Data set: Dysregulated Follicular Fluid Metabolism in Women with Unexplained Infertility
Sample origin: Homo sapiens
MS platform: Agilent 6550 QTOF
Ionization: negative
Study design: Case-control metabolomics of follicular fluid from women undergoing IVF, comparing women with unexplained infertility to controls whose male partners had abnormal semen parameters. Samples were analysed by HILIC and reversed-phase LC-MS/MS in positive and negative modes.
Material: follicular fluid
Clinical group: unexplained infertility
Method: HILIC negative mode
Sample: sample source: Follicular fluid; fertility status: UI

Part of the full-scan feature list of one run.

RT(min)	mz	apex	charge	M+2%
15.76	413.1127	5.0e2	-	-
15.76	391.2864	4.5e2	-	-
15.76	483.3693	3.9e2	-	-
15.76	493.3864	3.6e2	-	-
15.77	137.0249	1.0e3	-	-
15.77	165.0185	6.3e2	-	-
15.77	257.9222	6.1e2	-	-
15.77	342.9956	5.9e2	-	-
15.77	418.1210	5.2e2	-	-
15.77	439.3438	4.6e2	-	-
15.77	353.2012	4.3e2	-	-
15.77	392.9988	4.2e2	-	-
15.79	169.8327	8.8e2	-	-
15.79	152.0021	8.5e2	-	-
15.79	280.9962	8.5e2	-	-
15.79	445.0676	7.8e2	-	-
15.79	249.9744	7.5e2	-	-
15.79	295.0264	7.1e2	-	-
15.79	190.0147	6.1e2	-	-
15.79	154.8687	5.8e2	-	-
15.79	396.9969	5.3e2	-	-
15.79	353.2690	3.7e2	-	-
15.79	428.9868	3.0e2	-	-
15.83	445.3312	1.1e3	-	-
15.83	391.0928	9.6e2	-	-
15.83	367.0013	9.2e2	-	-
15.83	318.9889	7.9e2	-	-
15.83	146.0241	7.8e2	-	-
15.83	224.9962	7.7e2	-	-
15.83	130.9919	7.5e2	-	-
15.83	178.0169	6.3e2	-	-
15.83	153.0188	6.0e2	-	-
15.83	371.0986	4.9e2	-	-
15.83	421.3311	3.8e2	-	-
15.83	435.3115	3.5e2	-	-
15.83	521.0832	3.2e2	-	-
15.87	233.0632	1.1e3	-	-
15.87	300.9913	9.8e2	-	-
15.87	346.0888	9.7e2	-	-
15.87	325.0038	9.0e2	-	-
15.87	276.9333	8.3e2	-	-
15.87	384.9952	7.2e2	-	-
15.87	337.0030	7.1e2	-	-
15.87	538.4191	6.5e2	-	-
15.87	134.9776	6.0e2	-	-
15.87	134.0246	5.0e2	-	-
15.87	183.0404	4.9e2	-	-
15.87	173.0432	4.9e2	-	-
15.87	281.2494	4.8e2	-	-
15.87	195.0647	3.4e2	-	-
15.87	179.8789	2.9e2	-	-
15.91	419.0170	7.2e2	-	-
15.91	156.9426	5.6e2	-	-
15.91	302.1127	5.2e2	-	-
15.91	514.2821	4.6e2	-	-
15.92	433.0661	9.7e2	-	-
15.92	302.9881	8.8e2	-	-
15.92	447.3429	7.8e2	-	-
15.92	145.0128	7.6e2	-	-
15.92	231.0054	7.0e2	-	-
15.92	177.9037	7.0e2	-	-
15.92	205.0094	6.8e2	-	-
15.92	405.1322	5.4e2	-	-
15.92	463.3047	5.2e2	-	-
15.92	361.0801	4.8e2	-	-
15.92	272.9372	4.3e2	-	-
15.92	147.0265	4.3e2	-	-
15.92	303.1149	3.9e2	-	-
15.94	252.9934	1.1e3	-	-
15.94	273.0309	9.7e2	-	-
15.94	256.9860	7.1e2	-	-
15.94	218.8156	6.3e2	-	-
15.94	157.8689	6.2e2	-	-
15.94	340.9934	5.9e2	-	-
15.94	141.0187	5.9e2	-	-
15.94	338.9916	4.8e2	-	-
15.94	431.0864	4.8e2	-	-
15.94	234.9189	4.4e2	-	-
15.94	450.9982	4.0e2	-	-
15.94	443.0165	3.4e2	-	-
15.96	214.9980	1.1e3	-	-
15.96	110.9755	8.8e2	-	-
15.96	166.9934	8.5e2	-	-
15.96	253.0187	7.3e2	-	-
15.96	433.0064	6.7e2	-	-
15.96	164.9987	6.2e2	-	-
15.96	405.0040	5.5e2	-	-
15.96	332.9168	4.4e2	-	-
15.96	231.9308	4.2e2	-	-
15.96	264.0891	3.8e2	-	-
15.97	282.9944	9.1e2	-	-
15.97	309.1733	7.3e2	-	-
15.97	465.3544	6.7e2	-	-
15.97	342.9878	6.7e2	-	-
15.97	207.0088	6.5e2	-	-
15.97	517.3895	6.3e2	-	-
15.97	514.2871	5.8e2	-	-
15.97	176.9492	5.8e2	-	-
15.97	222.8441	5.2e2	-	-
15.99	346.0915	1.1e3	-	-
15.99	174.9523	8.9e2	-	-
15.99	128.9980	7.7e2	-	-
15.99	193.0522	6.1e2	-	-
15.99	308.9881	5.4e2	-	-
15.99	387.0065	5.3e2	-	-
15.99	346.9892	4.9e2	-	-
15.99	431.0133	4.8e2	-	-
15.99	401.0786	4.2e2	-	-
15.99	331.1554	3.9e2	-	-
16.01	232.9848	9.3e2	-	-
16.01	284.9953	9.2e2	-	-
16.01	302.9938	8.9e2	-	-
16.01	332.9956	8.0e2	-	-
16.01	535.4016	4.3e2	-	-
16.01	405.1253	3.6e2	-	-
16.01	298.0297	3.6e2	-	-
16.05	228.9990	8.2e2	-	-
16.05	258.9811	8.0e2	-	-
16.09	463.3414	8.5e2	-	-
16.09	339.0075	6.3e2	-	-
16.09	260.9233	4.3e2	-	-
16.09	273.5371	3.9e2	-	-
16.09	144.0457	3.8e2	-	-
16.09	434.0696	3.7e2	-	-
16.09	465.3297	3.5e2	-	-
16.10	304.9902	1.1e3	-	-
16.10	274.9962	9.4e2	-	-
16.10	234.9875	8.6e2	-	-
16.10	139.0038	8.5e2	-	-
16.10	129.0187	8.0e2	-	-
16.10	265.0086	6.0e2	-	-
16.10	160.9920	5.4e2	-	-
16.10	128.0344	5.4e2	-	-
16.10	346.0504	4.9e2	-	-
16.10	451.0276	3.6e2	-	-
16.14	314.9893	8.2e2	-	-
16.14	206.9875	7.5e2	-	-
16.14	197.0057	6.7e2	-	-
16.14	363.0105	5.5e2	-	-
16.14	151.0122	5.0e2	-	-
16.14	304.0623	4.0e2	-	-
16.16	336.9914	9.8e2	-	-
16.16	329.0918	9.2e2	-	-
16.16	276.0489	7.8e2	-	-
16.16	137.8909	7.7e2	-	-
16.16	238.0510	6.1e2	-	-
16.16	188.9947	6.0e2	-	-
16.16	185.8465	4.9e2	-	-
16.16	277.0514	4.7e2	-	-
16.16	359.1061	4.4e2	-	-
16.16	355.1051	4.1e2	-	-
16.16	222.8420	3.6e2	-	-
16.16	468.3730	3.3e2	-	-
16.18	164.9974	8.7e2	-	-
16.18	282.0396	7.1e2	-	-
16.18	425.0167	6.1e2	-	-
16.18	176.8259	5.7e2	-	-
16.18	119.0166	5.6e2	-	-
16.18	285.0391	5.6e2	-	-
16.18	185.0017	5.1e2	-	-
16.18	294.1826	4.1e2	-	-
16.18	266.1526	4.1e2	-	-
16.18	475.0185	3.6e2	-	-
16.21	356.9901	9.9e2	-	-
16.21	369.0102	9.7e2	-	-
16.21	539.4301	8.2e2	-	-
16.21	416.1253	7.9e2	-	-
16.21	379.0025	7.3e2	-	-
16.21	636.0620	7.3e2	-	-
16.21	121.0285	7.2e2	-	-
16.21	538.4185	6.7e2	-	-
16.21	163.0225	6.4e2	-	-
16.21	389.0009	6.1e2	-	-
16.21	296.0816	4.8e2	-	-
16.21	337.2050	4.5e2	-	-
16.27	224.9932	1.1e3	-	-
16.27	152.9962	1.1e3	-	-
16.27	127.0031	9.5e2	-	-
16.27	140.9956	9.0e2	-	-
16.27	206.9953	8.6e2	-	-
16.27	310.9927	8.0e2	-	-
16.27	465.3594	7.6e2	-	-
16.27	383.0060	7.6e2	-	-
16.27	399.0151	6.4e2	-	-
16.27	135.9707	6.1e2	-	-
16.27	363.0015	5.4e2	-	-
16.27	303.0269	5.2e2	-	-
16.27	519.4045	4.9e2	-	-
16.27	371.1012	4.5e2	-	-
16.27	415.0561	3.3e2	-	-
16.28	220.9842	1.1e3	-	-
16.28	180.9889	1.1e3	-	-
16.28	401.0019	1.1e3	-	-
16.28	273.0356	1.1e3	-	-
16.28	318.9973	1.0e3	-	-
16.28	495.2975	9.7e2	-	-
16.28	295.0004	9.1e2	-	-
16.28	351.1261	8.5e2	-	-
16.28	289.0032	7.7e2	-	-
16.28	343.9950	7.6e2	-	-
16.28	447.3487	7.1e2	-	-
16.28	197.0456	4.0e2	-	-
16.28	293.0288	3.8e2	-	-
16.28	353.0887	3.8e2	-	-
16.28	467.0019	2.9e2	-	-
16.30	274.9957	9.9e2	-	-
16.30	240.9889	9.1e2	-	-
16.30	298.9923	8.9e2	-	-
16.30	278.9938	8.9e2	-	-
16.30	419.0265	8.0e2	-	-
16.30	236.9150	7.8e2	-	-
16.30	387.0270	7.1e2	-	-
16.30	389.0123	6.7e2	-	-
16.30	491.3732	5.6e2	-	-
16.30	459.0808	5.6e2	-	-
16.30	371.0054	5.5e2	-	-
16.30	383.0448	5.4e2	-	-
16.30	219.0492	5.1e2	-	-
16.30	184.9853	4.7e2	-	-
16.30	469.0280	2.8e2	-	-
16.34	341.0041	1.0e3	-	-
16.34	182.9881	8.9e2	-	-
16.34	156.9433	8.0e2	-	-
16.34	322.9893	7.8e2	-	-
16.34	226.9950	7.7e2	-	-
16.34	181.0129	7.5e2	-	-
16.34	312.9090	6.6e2	-	-
16.34	167.0191	6.4e2	-	-
16.34	288.0673	6.1e2	-	-
16.34	385.0015	6.1e2	-	-
16.34	195.9052	6.1e2	-	-
16.34	128.0078	5.0e2	-	-
16.34	329.9233	4.8e2	-	-
16.34	178.0199	4.7e2	-	-
16.34	203.0810	4.7e2	-	-
16.34	234.9209	4.6e2	-	-
16.34	423.0059	4.3e2	-	-
16.35	286.9956	1.1e3	-	-
16.35	280.9835	1.1e3	-	-
16.35	216.9857	1.1e3	-	-
16.35	292.9855	1.0e3	-	-
16.35	211.0002	1.0e3	-	-
16.35	212.9687	9.5e2	-	-
16.35	222.9914	9.5e2	-	-
16.35	154.9441	9.2e2	-	-
16.35	123.0080	8.9e2	-	-
16.35	260.9929	8.6e2	-	-
16.35	276.9875	7.7e2	-	-
16.35	109.0275	6.7e2	-	-
16.35	272.9353	5.8e2	-	-
16.35	222.8393	5.7e2	-	-
16.35	314.9045	5.6e2	-	-
16.35	447.0180	5.4e2	-	-
16.35	176.9484	4.6e2	-	-
16.39	210.9297	1.1e3	-	-
16.39	187.0003	9.6e2	-	-
16.39	208.9853	8.2e2	-	-
16.39	308.9946	8.0e2	-	-
16.39	332.9174	7.7e2	-	-
16.39	145.0137	7.2e2	-	-
16.39	386.9877	6.2e2	-	-
16.39	129.0176	5.5e2	-	-
16.44	262.9957	1.0e3	-	-
16.44	196.9858	1.0e3	-	-
16.44	197.9558	9.4e2	-	-
16.44	311.9108	3.7e2	-	-
16.48	138.9189	8.9e2	-	-
16.48	159.9042	7.2e2	-	-
16.48	206.9867	6.6e2	-	-
16.50	118.9797	9.1e2	-	-
16.50	391.0043	6.5e2	-	-
16.50	194.9863	4.1e2	-	-
16.53	181.9198	9.7e2	-	-
16.53	140.9154	6.1e2	-	-
16.57	176.0116	1.1e3	-	-
16.57	230.9020	1.1e3	-	-
16.57	250.9948	8.4e2	-	-
16.62	262.9934	7.1e2	-	-
16.65	286.9123	6.7e2	-	-
16.65	232.8530	6.4e2	-	-
16.65	419.8061	5.1e2	-	-
16.65	197.8756	4.0e2	-	-
16.65	234.8501	3.4e2	-	-
16.67	192.9864	7.9e2	-	-
16.67	375.7996	4.6e2	-	-
16.68	315.8325	1.1e3	-	-
16.68	278.8290	1.1e3	-	-
16.68	210.9312	9.6e2	-	-
16.68	337.7929	7.9e2	-	-
16.68	279.8560	7.7e2	-	-
16.68	339.8228	6.2e2	-	-
16.68	295.8253	5.7e2	-	-
16.68	411.9386	4.9e2	-	-
16.68	387.9191	3.0e2	-	-
16.73	198.8745	1.0e3	-	-
16.73	261.8452	9.3e2	-	-
16.73	167.8343	7.8e2	-	-
16.73	206.8543	6.7e2	-	-
16.73	136.8624	5.5e2	-	-
16.73	181.8526	4.3e2	-	-
16.76	187.8411	1.1e3	-	-
16.76	317.8293	7.9e2	-	-
16.76	339.9237	4.6e2	-	-
16.76	127.0391	3.5e2	-	-
16.79	177.8419	5.7e2	-	-
16.79	242.9808	5.5e2	-	-
16.79	182.8787	5.4e2	-	-
16.82	178.9483	1.1e3	-	-
16.82	125.0203	8.7e2	-	-
16.82	188.9727	5.7e2	-	-
16.82	183.9143	4.6e2	-	-
16.82	213.8699	3.4e2	-	-
16.82	100.0107	3.3e2	-	-
16.84	200.9506	2.8e2	-	-
16.84	138.0204	2.6e2	-	-
16.86	203.8318	7.1e2	-	-
16.86	263.8879	6.8e2	-	-
16.86	196.9835	4.3e2	-	-
16.86	374.9065	3.7e2	-	-
16.86	205.8312	3.2e2	-	-
16.89	157.8687	1.0e3	-	-
16.89	179.8416	6.7e2	-	-
16.89	243.8816	5.3e2	-	-
16.89	181.8505	3.2e2	-	-
16.93	166.8652	5.1e2	-	-
16.93	413.9336	4.2e2	-	-
16.93	122.0240	3.9e2	-	-
16.93	202.8040	3.0e2	-	-
17.01	134.8642	9.0e2	-	-
17.01	127.0032	6.9e2	-	-
17.03	224.8397	5.6e2	-	-
17.05	125.0210	5.7e2	-	-
17.08	146.9389	7.5e2	-	-
17.08	272.8988	7.3e2	-	-
17.08	203.8295	6.6e2	-	-
17.11	448.5524	1.1e3	-	-
17.11	438.5649	1.0e3	-	-
17.11	312.6887	8.6e2	-	-
17.11	114.9376	5.7e2	-	-
17.15	178.8237	9.7e2	-	-
17.15	302.7019	9.7e2	-	-
17.15	198.9230	8.6e2	-	-
17.15	204.9140	7.1e2	-	-
17.15	248.9051	6.3e2	-	-
17.15	450.5495	4.9e2	-	-
17.15	182.8608	4.0e2	-	-
17.15	148.8968	3.6e2	-	-
17.15	328.8815	3.4e2	-	-
17.16	112.9388	9.4e2	-	-
17.16	156.9292	7.3e2	-	-
17.16	144.9025	6.5e2	-	-
17.16	188.8941	4.4e2	-	-
17.16	240.8736	3.4e2	-	-
17.16	411.9368	3.1e2	-	-
17.18	196.8633	7.8e2	-	-
17.18	138.8691	7.8e2	-	-
17.18	203.7992	7.3e2	-	-
17.18	250.9019	6.1e2	-	-
17.18	146.9005	4.9e2	-	-
17.18	180.8615	4.6e2	-	-
17.18	228.8459	4.6e2	-	-
17.18	166.8661	3.3e2	-	-
17.18	104.9078	3.2e2	-	-
17.21	158.9751	1.1e3	-	-
17.21	120.9368	7.4e2	-	-
17.21	102.9103	4.3e2	-	-
17.23	193.0527	9.9e2	-	-
17.25	192.8723	9.1e2	-	-
17.25	125.0237	8.0e2	-	-
17.25	230.8446	7.1e2	-	-
17.28	128.0090	7.9e2	-	-
17.28	165.9042	4.5e2	-	-
17.28	122.8921	3.2e2	-	-
17.31	232.8425	4.0e2	-	-
17.31	119.0171	4.0e2	-	-
17.31	301.9494	4.0e2	-	-
17.38	168.9503	5.3e2	-	-
17.38	374.9057	3.8e2	-	-
17.41	161.9480	8.3e2	-	-
17.41	137.0246	4.4e2	-	-
17.41	198.9272	3.5e2	-	-
17.43	202.0540	4.9e2	-	-
17.43	146.9610	4.1e2	-	-
17.45	177.0403	8.0e2	-	-
17.45	136.8653	6.7e2	-	-
17.45	182.8810	5.9e2	-	-
17.45	253.0193	4.3e2	-	-
17.45	194.9053	4.1e2	-	-
17.45	208.9623	4.1e2	-	-
17.45	127.0381	3.6e2	-	-
17.48	189.0007	4.4e2	-	-
17.51	172.9558	6.2e2	-	-
17.51	317.8305	4.7e2	-	-
17.51	201.8791	3.6e2	-	-
17.51	341.8295	3.6e2	-	-
17.55	261.8909	6.8e2	-	-
17.55	183.9126	6.6e2	-	-
17.55	180.9745	5.2e2	-	-
17.55	150.9474	4.5e2	-	-
17.55	202.8276	4.0e2	-	-
